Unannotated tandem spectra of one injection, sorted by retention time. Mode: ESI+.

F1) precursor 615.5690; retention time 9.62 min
+++ (30-100%)	282.005; 189.079; 613.566; 410.970; 231.228; 602.742; 203.090; 424.928; 551.088; 326.002; 449.195; 558.011; 228.258; 355.182; 612.437; 538.302; 575.311; 612.542; 184.969

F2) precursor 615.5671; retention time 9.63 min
+++ (30-100%)	119.058; 113.955; 271.023; 281.177; 351.961; 473.363; 355.070; 349.794; 371.207; 558.010; 429.352; 437.717; 230.053; 532.977; 387.165; 216.008; 453.068; 372.308; 402.032; 467.227; 546.290; 450.492

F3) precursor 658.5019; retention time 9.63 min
+++ (30-100%)	658.502; 656.487; 546.394; 434.252
++ (5-30%)	273.189; 603.472; 625.473; 167.989; 176.979; 264.159; 223.164; 377.129; 282.275; 123.115; 259.006; 286.071; 543.449; 601.431; 111.116; 326.997; 288.119; 269.113

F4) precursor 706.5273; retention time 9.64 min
+++ (30-100%)	177.084; 706.521
++ (5-30%)	249.141; 265.176; 338.240; 550.413; 223.065; 548.392; 101.069; 537.033; 377.253; 306.145; 178.110; 193.120; 482.285; 310.123; 238.168; 703.503; 594.389; 492.343; 502.342; 522.366

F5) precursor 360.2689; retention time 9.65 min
+++ (30-100%)	360.266
++ (5-30%)	163.056; 236.897; 255.150; 315.153; 358.247; 150.979
+ (0-5%)	190.892; 236.151

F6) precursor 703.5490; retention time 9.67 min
+++ (30-100%)	177.087; 337.231; 265.172
++ (5-30%)	265.214; 337.269; 263.142; 354.048; 365.185; 237.215; 443.303; 576.378; 337.309; 594.400; 436.290; 360.989; 498.407; 355.064; 373.030; 193.110; 328.309; 604.510; 497.430

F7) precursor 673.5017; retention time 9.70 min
+++ (30-100%)	177.084; 337.227; 193.115
++ (5-30%)	265.171; 497.370; 338.230; 671.493; 177.112; 452.276; 349.263; 193.151; 337.162; 576.503; 162.896; 209.132; 553.329; 207.131; 339.226; 425.305; 249.141; 263.228; 510.459

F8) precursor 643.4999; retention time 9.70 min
+++ (30-100%)	177.085; 193.119; 337.227
++ (5-30%)	497.375; 178.094; 338.230; 265.163; 194.123; 209.145; 179.103; 391.271; 499.367; 239.092
+ (0-5%)	478.369; 353.258; 219.074; 497.430; 422.410; 389.128; 641.405; 177.157; 352.243

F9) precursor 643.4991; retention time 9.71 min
+++ (30-100%)	177.087; 337.233; 193.120
++ (5-30%)	497.384; 178.091; 337.169; 498.396; 337.289; 338.235; 177.026; 191.102; 157.158; 178.115; 207.170
+ (0-5%)	193.055; 279.129; 353.296; 156.050; 241.061; 164.957; 279.191; 643.507

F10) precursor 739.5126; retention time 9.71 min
+++ (30-100%)	107.967; 173.136; 297.015; 512.310; 737.711; 419.516; 735.243; 385.171; 199.071; 444.189; 149.129; 575.427; 701.223; 294.175; 245.113; 296.046; 567.313; 624.314; 327.024; 574.447; 686.733; 510.836

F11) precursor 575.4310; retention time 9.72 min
+++ (30-100%)	463.300; 271.186; 573.472; 290.211; 109.091; 377.175; 560.031; 153.052; 273.822
++ (5-30%)	242.280; 265.202; 459.268; 366.368; 573.364; 374.179; 322.133; 519.285; 223.074; 573.544; 464.291; 526.473; 572.032

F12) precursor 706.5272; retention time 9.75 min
+++ (30-100%)	706.518; 594.398
++ (5-30%)	264.113; 111.112; 324.331; 582.300; 537.461; 446.236; 281.052; 336.369; 123.937; 373.086; 502.228; 362.201; 237.209; 124.114; 346.188; 300.206; 393.311; 430.077; 484.281; 550.391

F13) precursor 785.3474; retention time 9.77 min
+++ (30-100%)	563.249
++ (5-30%)	163.108; 564.241; 249.114; 619.335; 416.190; 565.262; 107.042; 201.074; 415.186; 767.333; 189.114; 163.143; 207.060; 159.071; 527.277; 416.160; 121.065; 415.165; 219.175; 281.087; 457.127

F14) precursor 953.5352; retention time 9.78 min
+++ (30-100%)	563.221; 619.284; 731.414; 415.185; 675.334; 675.363; 676.347; 619.245; 620.292; 564.236
++ (5-30%)	732.411; 416.180; 149.061; 527.313; 729.276; 731.361; 150.062; 163.120; 620.339; 733.422; 164.130; 565.258

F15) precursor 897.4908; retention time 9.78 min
+++ (30-100%)	563.242; 563.166; 619.310; 564.253; 676.389; 675.409; 107.048; 620.322
++ (5-30%)	163.114; 415.186; 471.251; 675.259; 149.044; 675.319; 731.458; 564.153; 711.312; 675.214; 619.198; 565.268; 287.166; 415.106

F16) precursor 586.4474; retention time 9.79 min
+++ (30-100%)	474.328; 418.263; 362.202
++ (5-30%)	474.278; 475.331; 474.241; 558.036; 530.393; 419.258; 474.213; 418.210; 475.240; 530.338; 306.139; 531.305; 418.307; 363.202; 476.024; 174.028; 418.049; 531.389; 246.928

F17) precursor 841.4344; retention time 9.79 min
+++ (30-100%)	563.212; 619.267; 415.164; 619.356; 163.110; 564.271; 564.144; 620.267; 564.208; 149.060
++ (5-30%)	675.343; 107.049; 415.201; 149.053; 565.207; 676.307; 619.206; 415.231; 563.121; 620.328; 291.087; 823.471

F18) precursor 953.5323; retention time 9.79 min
+++ (30-100%)	563.255; 675.370; 675.279; 563.169; 619.290; 731.423; 415.179; 676.363
++ (5-30%)	619.338; 675.333; 732.457; 163.128; 619.204; 620.265; 731.372; 823.474; 564.224; 675.413; 149.070; 149.049; 620.338; 163.099

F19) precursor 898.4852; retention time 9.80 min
+++ (30-100%)	563.238; 564.229; 619.293; 675.364; 620.303; 676.354
++ (5-30%)	415.165; 219.177; 471.237; 107.051; 163.102; 712.293; 149.061; 711.284; 731.397; 163.119; 231.073; 107.068; 621.307; 823.416; 677.380; 565.234

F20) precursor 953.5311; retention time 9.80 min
+++ (30-100%)	563.235; 619.286; 620.297; 676.367; 731.414; 675.362; 149.054
++ (5-30%)	415.167; 563.138; 564.245; 675.301; 107.048; 163.112; 729.266; 205.088; 732.414; 677.364; 729.224; 823.409; 619.209; 205.127; 564.181

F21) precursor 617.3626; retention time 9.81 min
+++ (30-100%)	219.166
++ (5-30%)	335.080; 351.114; 333.118; 220.177; 333.090; 317.074; 311.920; 477.256; 551.255; 334.100; 337.108; 557.985; 247.204; 352.142; 175.129; 391.973; 333.054; 475.198; 283.185; 273.092; 586.220

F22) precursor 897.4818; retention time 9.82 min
+++ (30-100%)	563.225; 619.293; 675.350; 564.221; 620.283
++ (5-30%)	415.171; 163.105; 711.278; 621.283; 732.419; 267.112; 471.226; 416.169; 149.051; 150.064; 219.172; 108.050; 457.175; 203.125; 677.338; 107.045; 712.286

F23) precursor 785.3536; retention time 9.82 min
+++ (30-100%)	563.224; 563.166; 564.216; 563.277
++ (5-30%)	107.045; 619.284; 149.059; 564.254; 147.078; 415.173; 219.178; 201.084; 163.076; 783.185; 311.057; 261.178; 620.306; 300.100; 255.115; 163.099; 782.168; 205.119

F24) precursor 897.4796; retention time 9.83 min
+++ (30-100%)	563.237; 675.375; 619.298; 564.241; 675.301; 415.179; 205.130; 620.281
++ (5-30%)	676.372; 163.112; 471.242; 619.208; 677.372; 472.249; 564.176; 416.181; 731.443; 164.108; 107.044; 620.167; 220.178; 711.246

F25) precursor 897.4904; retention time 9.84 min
+++ (30-100%)	563.211; 675.338; 619.267; 620.231; 107.051; 219.171
++ (5-30%)	415.149; 163.112; 564.201; 471.218; 676.336; 621.277; 731.402; 159.082; 619.175; 565.199; 205.121; 571.298; 430.192; 732.375; 879.400; 201.088

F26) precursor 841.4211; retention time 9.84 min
+++ (30-100%)	563.236; 163.110; 107.048; 619.296
++ (5-30%)	471.262; 620.311; 149.050; 563.187; 147.091; 280.144; 564.240; 472.247; 620.262; 267.120; 219.174; 223.158; 675.328; 767.334; 323.168; 553.110; 458.181; 239.108

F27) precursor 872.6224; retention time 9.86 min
+++ (30-100%)	872.618
++ (5-30%)	870.606; 362.161; 813.607; 148.061; 681.559; 313.163; 578.368; 283.076; 520.302; 332.161; 217.084; 870.460; 117.959; 344.275; 288.181; 453.246; 815.564; 754.194; 657.196; 784.159; 758.489

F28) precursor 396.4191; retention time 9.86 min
+++ (30-100%)	396.414
++ (5-30%)	340.367; 161.086; 316.168; 118.970; 394.337; 340.320; 280.829; 157.011; 331.186; 279.938

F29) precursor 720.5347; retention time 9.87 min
+++ (30-100%)	720.536; 608.409
++ (5-30%)	324.144; 609.403; 453.211; 327.074; 452.298; 496.303; 579.346; 372.246; 594.379; 564.426; 173.076; 390.277; 250.183; 250.119; 113.131; 242.122; 504.388; 410.276; 436.275; 238.076

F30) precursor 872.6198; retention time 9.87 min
+++ (30-100%)	872.627
++ (5-30%)	870.610; 813.611; 812.611; 362.185; 333.116; 303.086; 296.172; 375.218; 349.175; 242.145; 105.055; 584.381; 727.053; 360.131; 372.206; 585.236; 290.170; 600.082; 617.102; 541.315; 811.589

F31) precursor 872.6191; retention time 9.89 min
+++ (30-100%)	872.628
++ (5-30%)	870.627; 812.492; 812.614; 362.146; 271.133; 139.041; 211.085; 151.070; 698.461; 327.130; 298.135; 405.192; 701.504; 362.190; 395.225; 700.473; 323.141; 324.128; 381.185; 824.017; 814.535

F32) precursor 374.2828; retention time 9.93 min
+++ (30-100%)	374.283
++ (5-30%)	302.186; 163.060
+ (0-5%)	321.681; 150.019; 162.031; 136.016; 149.031; 128.998; 162.054; 109.007; 145.119; 149.001; 326.916; 261.021; 167.037; 125.081; 244.002; 286.036; 372.255

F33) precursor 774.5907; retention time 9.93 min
+++ (30-100%)	511.446; 219.158; 511.325; 511.408; 774.580; 512.421; 219.200; 556.403; 555.513; 511.250; 555.410; 556.372; 369.268; 512.339; 513.401; 205.151; 219.238; 504.816; 555.480
++ (5-30%)	553.519; 203.139; 511.105

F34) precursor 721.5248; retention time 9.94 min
+++ (30-100%)	608.415; 496.296; 609.431; 278.140; 436.269; 548.391
++ (5-30%)	497.303; 260.124; 324.146; 195.003; 281.161; 327.101; 564.393; 158.095; 452.294; 215.165; 390.260; 202.084; 197.159; 255.204; 436.223; 444.835

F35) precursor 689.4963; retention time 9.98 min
+++ (30-100%)	689.487
++ (5-30%)	577.381; 578.387; 465.217; 465.260; 577.331; 579.407; 219.252; 467.259; 239.056; 415.248; 273.097; 190.891; 225.032; 363.303; 522.314; 219.150; 439.263; 466.238; 579.361; 533.397
+ (0-5%)	686.792

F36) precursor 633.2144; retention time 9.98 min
+++ (30-100%)	466.222; 354.101; 396.150; 187.107; 467.214; 173.100; 410.143; 173.080; 396.121; 356.103; 340.094; 467.245; 299.045; 201.158; 203.088; 354.053
++ (5-30%)	259.148; 398.158; 243.177; 468.244; 355.096; 341.095

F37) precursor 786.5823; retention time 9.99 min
+++ (30-100%)	786.588
++ (5-30%)	674.452; 784.538; 784.173; 784.587; 751.522; 237.082
+ (0-5%)	378.272; 783.878; 675.464; 784.110; 363.125; 699.076; 762.498; 386.234; 195.129; 693.332; 295.180; 782.824; 337.131; 741.393; 777.940

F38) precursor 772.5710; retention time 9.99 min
+++ (30-100%)	772.565; 391.270
++ (5-30%)	336.224; 392.282; 207.130; 335.218; 322.205; 519.363; 208.146; 561.304; 139.065; 343.235; 222.153; 675.924; 637.005; 191.044; 724.460; 106.036; 605.398; 321.199; 770.261; 237.221

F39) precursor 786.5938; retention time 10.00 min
+++ (30-100%)	674.449; 784.549; 563.329; 675.448; 286.168; 784.116; 615.470; 402.209; 784.146; 448.073; 675.399
++ (5-30%)	677.465; 673.385; 457.774; 563.463; 218.151; 731.470; 783.546; 232.128; 675.037; 463.205; 319.040

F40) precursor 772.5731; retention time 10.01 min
+++ (30-100%)	772.563; 335.212
++ (5-30%)	391.282; 321.200; 207.135; 222.163; 519.363; 322.211; 336.221; 520.391; 219.172; 205.046; 119.033; 369.227; 269.003; 345.204; 363.272; 427.176; 508.992; 511.342; 194.118; 459.189

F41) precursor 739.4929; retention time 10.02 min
+++ (30-100%)	739.496
++ (5-30%)	391.272; 522.393
+ (0-5%)	305.014; 279.126; 446.198; 381.274; 118.942; 149.045; 223.057; 663.194; 279.098; 697.428; 180.869; 321.287; 409.291; 522.429; 652.502; 559.388; 235.110; 268.998; 696.417

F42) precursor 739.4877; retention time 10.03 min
+++ (30-100%)	736.604; 133.098; 737.335; 736.477; 299.065; 279.154; 550.988; 461.227; 282.981; 522.390; 737.520; 422.192; 195.142; 593.188; 600.533; 157.127; 522.455; 392.242; 216.189; 623.215; 442.935; 703.483

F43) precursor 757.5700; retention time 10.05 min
+++ (30-100%)	645.447; 432.237; 194.040; 647.444; 122.067; 671.950; 306.979; 433.267; 755.485; 181.139; 645.363; 222.972; 237.122; 428.980; 515.405; 301.133; 646.393; 377.236; 259.109; 276.119; 431.200; 449.205

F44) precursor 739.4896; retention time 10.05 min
+++ (30-100%)	739.493
++ (5-30%)	391.252; 280.134; 737.475; 117.959; 735.468; 173.130; 279.116; 407.228; 297.134; 736.432; 241.173; 340.957; 281.167; 512.327; 568.263; 202.098; 233.138; 243.016; 624.404; 527.149; 603.034

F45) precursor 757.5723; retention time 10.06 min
+++ (30-100%)	757.569
++ (5-30%)	515.375; 516.393; 432.188; 561.386; 244.888; 256.952; 433.263; 271.077; 589.043; 271.107; 405.174; 755.411; 218.913; 692.034; 423.117; 627.245; 543.368; 299.927; 646.451; 718.001
+ (0-5%)	532.950

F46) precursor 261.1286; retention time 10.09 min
+++ (30-100%)	261.132
++ (5-30%)	133.078; 230.875; 184.090; 119.045; 153.064; 203.128; 218.172; 200.862; 187.989; 147.072; 201.141

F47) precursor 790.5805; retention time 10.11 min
+++ (30-100%)	790.586
++ (5-30%)	787.556; 482.493; 548.372; 720.371; 507.097; 131.079; 786.592; 261.037; 601.444; 788.602; 348.961; 551.034; 279.059; 432.227; 436.267; 786.943; 305.205; 510.929; 233.147; 423.158; 545.339

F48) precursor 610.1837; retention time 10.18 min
+++ (30-100%)	355.070; 285.008
++ (5-30%)	266.997; 299.067; 281.052; 356.074; 344.979; 221.082; 402.976; 357.065; 400.991; 167.059; 221.057; 239.099; 286.009; 149.042; 326.956; 300.064; 415.034; 417.037; 374.107; 420.989

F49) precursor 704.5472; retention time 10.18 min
+++ (30-100%)	704.548; 434.281; 350.156; 322.163; 286.140; 304.150; 462.278; 546.414; 176.100
++ (5-30%)	592.381; 436.299; 189.164; 190.117; 307.064; 131.035; 240.138; 435.292; 463.285; 645.498; 222.158; 261.182; 263.120

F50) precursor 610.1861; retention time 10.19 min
+++ (30-100%)	355.069; 356.072; 266.999; 239.096; 221.085; 400.993; 285.009; 299.064
++ (5-30%)	167.056; 147.069; 282.049; 357.069; 281.051; 286.007; 416.031; 149.043; 415.039; 300.063; 168.055; 402.991; 283.052; 326.968

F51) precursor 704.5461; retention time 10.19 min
+++ (30-100%)	322.164; 286.143; 704.548; 304.155; 350.154; 190.124; 434.288; 462.284
++ (5-30%)	574.413; 188.108; 287.153; 324.175; 591.385; 246.121; 645.491; 245.125; 304.092; 370.249; 334.166; 305.149; 546.405; 263.138

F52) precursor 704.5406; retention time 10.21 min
+++ (30-100%)	286.134; 322.158; 434.282; 304.154; 276.160; 350.172; 190.123; 416.262; 245.118
++ (5-30%)	462.268; 435.260; 240.135; 480.299; 592.391; 263.113; 350.146; 287.133; 234.077; 591.400; 287.155; 245.093; 340.949

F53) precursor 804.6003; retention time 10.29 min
+++ (30-100%)	492.333; 299.146; 692.472; 207.124; 467.247; 605.545; 216.943; 617.467; 204.066; 183.926; 240.967; 693.475; 554.010; 649.039; 478.995; 557.007; 194.125; 674.438; 490.338; 117.089; 299.066; 526.983

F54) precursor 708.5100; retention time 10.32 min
+++ (30-100%)	495.262; 551.329; 663.456; 607.391; 552.328
++ (5-30%)	705.542; 496.262; 299.137; 553.320; 608.390; 439.201; 664.448; 565.766; 439.178; 607.601; 686.164; 288.144; 384.993; 624.889; 335.007; 497.260; 276.201

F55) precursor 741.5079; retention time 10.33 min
+++ (30-100%)	741.511; 219.170
++ (5-30%)	739.483; 138.074; 487.112; 287.196; 226.954; 739.437; 190.899; 618.556; 243.135; 469.181; 424.191; 685.412; 142.950; 511.200; 615.098; 583.267; 97.025; 483.045; 237.112; 367.020

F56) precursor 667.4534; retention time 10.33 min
+++ (30-100%)	667.451
++ (5-30%)	622.028; 552.335; 533.391; 117.093; 495.266; 625.383; 497.281; 497.016; 177.014; 389.245; 363.110; 594.983; 137.137; 196.933; 586.957; 355.178; 467.795; 611.352; 443.010; 234.927; 665.538

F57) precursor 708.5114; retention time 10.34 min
+++ (30-100%)	607.388; 551.326; 495.266; 663.451; 608.391
++ (5-30%)	552.333; 496.268; 664.458; 439.206; 609.414; 553.333; 497.269

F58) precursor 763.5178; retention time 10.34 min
+++ (30-100%)	101.069
++ (5-30%)	748.443; 393.034; 156.989; 665.331; 199.130; 522.048; 633.333; 593.011; 100.107; 568.209; 664.315; 241.012; 519.265; 761.536; 501.038; 494.476; 650.460; 607.367; 704.340; 495.230; 705.490

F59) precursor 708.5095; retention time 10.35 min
+++ (30-100%)	551.326; 495.263; 607.390; 663.452; 608.392; 552.328
++ (5-30%)	496.266; 664.456; 439.200; 553.333; 665.462; 609.400; 497.271
+ (0-5%)	440.202

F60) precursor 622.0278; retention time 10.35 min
+++ (30-100%)	622.029
++ (5-30%)	540.010
+ (0-5%)	477.990; 558.018; 393.972; 413.977; 289.944; 455.987; 415.982; 475.992; 248.915; 331.948; 351.978; 395.979; 245.932; 331.004; 292.918; 309.952; 333.953; 478.974; 538.017; 391.975

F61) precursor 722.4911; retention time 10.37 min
+++ (30-100%)	685.450
++ (5-30%)	607.404; 551.341; 685.367; 495.285; 608.407; 552.343; 663.461; 685.271; 685.235
+ (0-5%)	495.215; 496.280; 551.273; 685.633; 607.337; 663.386

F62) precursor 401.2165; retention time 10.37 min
+++ (30-100%)	352.672; 353.680
++ (5-30%)	353.173; 354.670; 354.169; 278.087; 326.135; 344.658; 317.133; 344.701; 258.063; 250.066; 331.944; 246.027; 115.957; 360.189; 271.106; 343.923; 266.096; 280.068; 215.033; 147.116

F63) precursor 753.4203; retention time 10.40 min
+++ (30-100%)	685.441; 686.443
++ (5-30%)	685.786; 552.335; 196.766; 608.377; 687.429; 316.200; 423.178; 461.015; 158.965; 749.259; 198.977; 280.909; 609.400; 647.440; 750.257; 297.282; 673.953; 609.258; 546.966; 496.302

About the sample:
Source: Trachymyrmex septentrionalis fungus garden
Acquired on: maXis
Study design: Fungus garden extracts from Trachymyrmex septentrionalis ant colonies were profiled by LC-MS/MS to test an ion identity networking workflow. The design is observational across colonies, with methanol blanks and a standard mix.
Sample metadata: material: fungus garden; extract: dichloromethane-methanol 2:1; method: reverse phase C18, ESI positive, maXis Q-TOF; latitude and longitude as deposited: 34.92 N, 79.35 W
Project: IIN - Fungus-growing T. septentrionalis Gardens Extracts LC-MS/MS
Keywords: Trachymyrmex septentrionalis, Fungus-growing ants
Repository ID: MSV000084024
